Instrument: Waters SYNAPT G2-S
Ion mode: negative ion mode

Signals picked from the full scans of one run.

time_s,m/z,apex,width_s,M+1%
379,277.067,8.1e3,5,11
379,125.097,4.1e3,6,10
379,345.054,4.0e3,6,16
379,413.041,3.7e3,5,11
379,271.050,2.7e3,6,15
379,481.028,1.6e3,6,-
379,475.011,1.3e3,5,-
379,441.147,1.2e3,3,-
379,549.015,1.1e3,6,-
379,617.003,1.1e3,6,-
380,243.124,2.8e3,4,-
380,265.105,2.2e3,4,-
387,145.087,1.6e3,5,-
390,315.144,1.5e3,3,-
391,185.118,1.9e3,4,-
391,251.090,1.4e3,4,-
391,229.108,1.4e3,4,-
394,514.283,1.3e4,6,33
394,582.270,3.2e3,4,23
396,150.002,4.4e3,6,-
397,243.124,1.2e3,5,-
402,255.054,1.1e3,10,-
404,171.103,9.7e3,8,9
404,239.090,5.2e3,8,14
404,512.267,2.2e3,4,31
404,375.064,1.6e3,8,10
404,443.051,1.4e3,7,20
404,273.062,1.2e3,15,18
406,241.108,3.8e3,5,-
406,263.089,2.3e3,6,-
406,193.084,2.2e3,9,-
406,301.060,1.1e3,7,-
412,201.113,2.0e3,4,-
412,223.095,1.4e3,5,-
413,409.189,1.4e3,11,-
419,498.287,1.0e3,6,-
420,507.257,1.0e3,4,-
421,514.282,4.3e3,5,-
421,439.269,3.8e3,4,-
421,154.947,1.1e3,156,-
424,239.090,1.9e3,4,-
425,171.103,1.6e3,5,-
425,225.113,1.5e3,6,-
427,165.979,9.8e4,6,8
427,394.886,5.4e3,7,19
427,354.947,2.2e3,5,-
427,407.173,1.1e3,11,-
429,134.007,4.2e3,6,-
429,555.870,2.7e3,4,43
430,181.974,9.8e2,13,-
431,423.273,2.0e3,8,29
431,181.975,1.1e3,9,-
432,421.258,9.0e3,4,31
432,489.245,4.0e3,4,-
435,393.264,5.3e3,4,28
435,461.250,3.1e3,4,-
435,209.118,1.1e3,6,-
438,449.220,2.1e3,8,25
441,449.274,4.6e3,5,25
441,329.232,4.1e3,7,21
441,403.269,4.0e3,7,22
441,215.129,3.4e3,5,-
441,237.111,2.2e3,5,-
441,588.895,1.2e3,47,-
441,311.221,9.7e2,6,-
443,171.103,1.0e3,5,-
444,423.274,3.5e3,4,-
444,225.074,1.6e3,3,-
444,491.260,1.0e3,3,-
445,157.087,1.3e3,4,-
445,393.194,1.1e3,17,-
447,405.264,5.0e3,4,28
447,473.251,2.6e3,5,26
447,421.258,1.8e3,5,-
449,242.176,1.2e4,5,-
449,264.158,2.9e3,5,-
453,227.128,1.9e3,7,-
453,249.110,1.7e3,3,-
453,437.252,1.0e3,6,-
456,329.233,5.8e4,5,15
456,441.240,1.3e4,4,24
456,509.227,1.0e4,4,26
456,577.213,3.6e3,4,34
456,533.193,2.3e3,5,-
456,645.201,2.3e3,4,29
456,713.187,1.4e3,4,-
456,487.246,1.2e3,4,-
456,387.191,1.1e3,6,-
456,413.185,9.7e2,4,-
457,397.219,1.4e4,5,22
457,465.207,3.6e3,5,21
457,351.214,2.3e3,5,30
457,601.180,1.4e3,3,-
457,209.118,1.0e3,11,-
459,543.253,4.0e4,6,-
459,376.187,1.9e3,14,34
459,606.229,1.5e3,6,-
459,613.246,1.2e3,5,-
460,475.266,3.5e5,6,23
460,407.364,1.4e5,4,-
460,465.238,5.0e4,5,24
460,905.532,3.5e4,6,-
460,492.256,2.0e4,4,26
460,275.026,8.2e3,5,11
460,547.196,6.5e3,6,-
460,503.266,6.1e3,6,-
460,895.504,5.5e3,4,-
460,899.516,4.2e3,5,54
460,519.292,3.9e3,5,-
460,397.165,3.4e3,9,22
460,189.973,3.2e3,5,-
460,491.239,2.7e3,6,-
460,897.502,2.4e3,5,-
460,431.228,1.4e3,5,-
460,908.543,1.1e3,5,-
461,537.236,5.3e3,6,-
461,444.259,1.5e3,12,-
463,835.531,3.2e4,6,46
463,813.548,1.9e4,5,53
463,451.269,1.6e4,5,26
463,116.929,3.7e3,17,-
464,453.284,3.6e5,12,23
464,375.183,9.9e3,14,-
464,837.667,6.1e3,6,17
464,841.559,5.0e3,10,-
464,194.906,2.8e3,5,-
464,456.293,2.0e3,11,-
464,855.523,1.5e3,10,-
464,437.220,1.2e3,14,-
465,405.264,7.5e5,4,22
465,389.268,1.1e5,3,22
465,371.258,7.3e4,3,23
465,387.253,6.7e4,4,23
465,408.068,2.9e4,9,-
465,408.011,2.3e4,9,-
465,375.253,2.1e4,3,25
465,408.044,1.8e4,7,-
465,407.937,1.7e4,5,-
465,408.219,1.5e4,7,-
465,407.976,1.3e4,10,-
465,407.904,1.2e4,7,-
465,369.242,8.9e3,4,27
465,355.227,8.6e3,3,29
465,409.236,8.0e3,8,-
465,407.689,7.8e3,5,-
465,409.216,7.6e3,7,-
465,377.268,6.6e3,3,-
465,816.212,6.0e3,9,-
465,357.243,4.2e3,7,-
465,817.478,4.0e3,8,-
465,407.841,3.5e3,11,-
465,391.178,3.2e3,8,23
465,341.248,2.3e3,7,-
465,331.227,1.7e3,7,-
465,490.199,1.6e3,7,-
465,385.237,1.3e3,4,-
465,353.211,1.2e3,4,-
466,407.279,4.4e7,4,22
466,815.565,1.1e7,4,48
466,507.204,1.2e5,5,32
466,408.147,5.1e4,6,-
466,408.178,4.6e4,5,14
466,408.050,4.0e4,6,-
466,408.108,3.9e4,8,-
466,408.081,3.3e4,9,-
466,409.035,1.8e4,7,-
466,817.312,1.7e4,4,-
466,408.254,1.5e4,6,-
466,409.194,1.2e4,8,33
466,407.605,1.1e4,8,-
466,407.576,8.9e3,8,-
466,409.094,7.2e3,5,-
466,505.209,4.0e3,8,-
466,408.560,4.0e3,7,-
466,489.193,2.4e3,4,-
466,611.422,1.2e3,4,-
467,837.546,1.7e6,8,50
467,408.078,3.7e4,9,-
467,853.518,7.7e3,6,60
467,834.537,2.0e3,9,-
467,838.593,1.3e3,10,-
467,485.256,1.1e3,7,-
468,465.237,2.5e4,4,-
468,455.290,1.2e4,12,-
468,492.256,1.2e4,6,-
468,443.256,4.9e3,4,-
468,445.253,2.1e3,12,-
468,835.540,1.7e3,7,-
468,581.243,1.1e3,11,-
469,905.532,1.9e4,4,60
469,973.520,8.1e3,4,48
469,547.196,5.4e3,7,43
469,503.266,4.9e3,5,-
469,519.292,3.2e3,3,21
469,895.505,3.1e3,4,-
469,491.239,2.0e3,8,-
469,967.502,1.7e3,4,34
469,429.261,1.6e3,6,-
469,536.206,1.2e3,11,-
469,977.464,1.1e3,4,46
470,475.266,2.4e5,7,23
470,543.253,3.0e4,7,26
470,611.240,1.4e4,8,26
470,537.236,4.1e3,7,33
470,1041.505,3.1e3,4,58
470,605.223,2.3e3,8,-
470,615.182,1.8e3,9,28
470,533.224,1.8e3,7,28
471,679.227,6.1e3,9,33
471,747.213,2.5e3,11,38
471,673.209,1.4e3,7,29
471,815.199,1.3e3,12,35
471,741.198,1.1e3,7,-
474,447.132,5.1e3,7,23
474,305.081,1.5e3,5,-
475,174.956,3.3e3,53,6
476,327.217,3.0e3,9,24
476,329.232,1.8e3,17,26
478,441.240,4.5e3,4,-
478,509.227,4.1e3,4,-
478,487.245,3.6e3,4,26
478,248.960,2.3e3,56,-
478,443.237,1.7e3,6,-
479,180.973,1.1e3,43,-
480,399.237,1.5e3,9,33
481,405.263,3.1e4,6,24
481,473.250,1.1e4,6,27
481,541.237,3.3e3,6,29
481,451.269,2.4e3,6,37
481,609.223,1.9e3,4,32
481,467.228,1.2e3,6,-
481,130.966,1.2e3,46,-
482,311.186,2.0e3,7,24
482,677.209,1.1e3,3,-
483,112.986,3.3e3,61,5
486,315.181,1.6e3,6,-
487,316.947,1.8e3,43,-
487,337.162,1.1e3,3,-
487,384.935,1.0e3,19,-
490,449.289,1.5e5,3,24
490,517.276,5.5e4,3,28
490,495.294,1.8e4,3,28
490,585.264,1.1e4,3,27
490,389.268,7.8e3,5,30
490,653.250,5.8e3,3,29
490,589.206,4.2e3,3,-
490,507.248,2.6e3,3,-
490,243.159,1.3e3,3,-
490,879.555,1.3e3,3,-
491,405.263,8.6e3,4,28
491,473.250,4.0e3,4,-
491,451.269,2.8e3,4,-
491,283.110,1.9e3,11,20
491,579.245,1.5e3,4,-
491,657.194,1.5e3,3,-
491,789.222,1.4e3,5,-
491,534.265,1.0e3,4,-
493,242.943,1.0e3,45,-
496,311.222,1.5e3,15,-
499,389.268,3.2e3,6,-
499,457.255,2.0e3,6,28
499,406.267,1.8e3,8,-
501,325.201,1.7e4,4,20
501,347.183,7.0e3,3,-
501,293.178,5.9e3,17,-
501,321.145,2.0e3,4,-
502,403.248,2.6e3,5,-
504,294.182,1.2e3,11,-
504,391.286,1.1e3,7,-
505,425.245,2.3e3,4,-
508,375.183,1.4e3,19,-
511,309.206,3.2e3,5,22
513,274.885,2.9e3,60,-
513,288.619,2.8e3,67,-
513,342.872,1.6e3,49,-
513,236.105,1.6e3,4,-
513,221.154,1.2e3,4,-
513,361.164,1.0e3,6,-
516,275.168,2.4e3,35,-
516,289.120,1.5e3,49,-
518,251.132,2.7e3,14,-
518,309.206,2.5e3,6,-
519,329.151,8.6e3,13,17
519,206.898,2.0e3,50,-
519,283.110,1.2e3,13,-
522,374.244,1.6e5,4,20
522,420.249,6.4e3,4,30
522,387.285,2.8e3,4,26
522,325.201,1.4e3,6,-
522,357.263,1.1e3,9,-
524,293.211,1.3e3,6,-
524,403.248,1.1e3,5,-
526,377.199,4.2e3,20,27
526,256.846,2.5e3,92,-
527,399.181,1.2e3,14,-
529,467.301,2.1e3,6,-
529,521.221,1.1e3,4,-
529,421.226,1.0e3,21,-
530,343.211,1.2e3,5,-
530,114.934,1.2e3,95,-
531,449.290,4.6e3,3,28
531,517.277,2.7e3,3,-
532,389.268,1.6e3,4,-
532,307.158,1.2e3,9,-
533,421.295,1.6e3,3,-
534,797.552,1.7e3,3,71
537,295.158,1.9e3,13,9
538,194.081,1.1e3,4,-
540,389.269,1.1e4,4,22
541,449.290,1.7e4,5,-
541,517.277,6.3e3,5,-
541,495.295,4.7e3,6,-
541,350.125,2.0e3,14,26
542,323.106,1.7e3,17,-
542,395.105,1.1e3,15,-
543,333.135,2.0e4,15,16
543,96.960,1.7e3,13,-
543,537.096,1.4e3,17,25
544,265.148,7.6e5,14,10
544,405.065,1.5e4,15,27
544,553.284,9.5e3,9,25
544,365.072,3.8e3,14,30
544,469.109,1.6e3,16,22
544,401.122,1.6e3,11,-
544,309.207,1.6e3,4,-
544,563.021,1.2e3,15,-
545,307.192,3.2e3,5,-
545,339.184,1.4e3,13,22
548,311.222,1.4e4,10,17
548,379.209,2.9e3,11,28
549,325.184,1.6e3,29,16
554,309.207,8.0e3,6,20
555,321.210,5.4e3,15,18
555,395.204,2.6e3,5,24
555,291.196,2.3e3,6,21
555,209.118,2.2e3,4,19
556,269.212,4.0e3,3,-
557,330.950,1.2e3,5,-
559,297.152,4.4e3,21,17
559,377.194,1.1e3,6,-
560,315.254,1.8e3,4,-
563,391.242,3.8e3,5,-
564,309.174,6.2e3,14,15
567,309.207,1.7e4,4,19
567,269.212,6.6e3,4,19
567,377.195,3.5e3,4,26
567,291.196,2.3e3,4,-
567,337.201,2.0e3,9,20
570,279.163,7.1e3,20,-
570,315.254,3.6e3,5,-
573,353.199,4.9e3,12,23
573,291.196,3.1e3,5,21
573,209.118,2.2e3,4,-
574,267.196,5.0e3,6,17
574,280.167,1.2e3,20,-
575,293.212,2.3e3,9,31
575,323.222,1.2e3,5,-
576,467.173,1.2e3,4,36
577,275.168,9.9e3,23,17
577,397.225,3.3e3,14,29
580,303.199,2.9e3,32,21
580,441.252,2.0e3,13,21
582,485.277,1.1e3,12,31
584,293.212,1.8e3,5,-
585,312.171,2.9e3,23,-
587,379.155,9.7e2,22,-
588,311.168,1.5e4,20,-
588,280.621,3.9e3,117,-
588,267.196,1.5e3,4,-
590,295.227,1.2e5,5,17
590,363.214,1.8e4,5,18
590,233.154,3.6e3,4,-
590,395.152,2.2e3,4,28
590,323.189,2.0e3,16,-
590,435.144,2.0e3,5,32
590,431.200,1.8e3,8,-
590,499.188,1.5e3,7,-
590,613.443,1.4e3,4,-
590,317.209,9.6e2,4,-
591,277.217,5.0e3,7,21
591,269.212,1.0e3,7,21
592,313.237,1.1e3,5,-
593,221.155,5.5e3,6,-
593,313.166,1.0e3,18,-
597,361.166,1.4e3,17,24
597,447.195,1.0e3,8,-
598,379.209,5.0e3,6,22
598,451.138,1.3e3,5,-
599,293.212,6.3e4,12,17
599,295.227,3.6e4,4,16
599,363.215,6.2e3,4,-
599,277.217,3.9e3,4,-
599,315.193,2.4e3,7,27
599,431.201,1.3e3,5,-
599,411.146,1.0e3,4,-
600,293.179,3.6e4,18,14
600,540.330,1.3e3,4,-
601,388.252,1.6e3,18,25
601,367.215,1.5e3,13,-
601,489.276,1.1e3,13,-
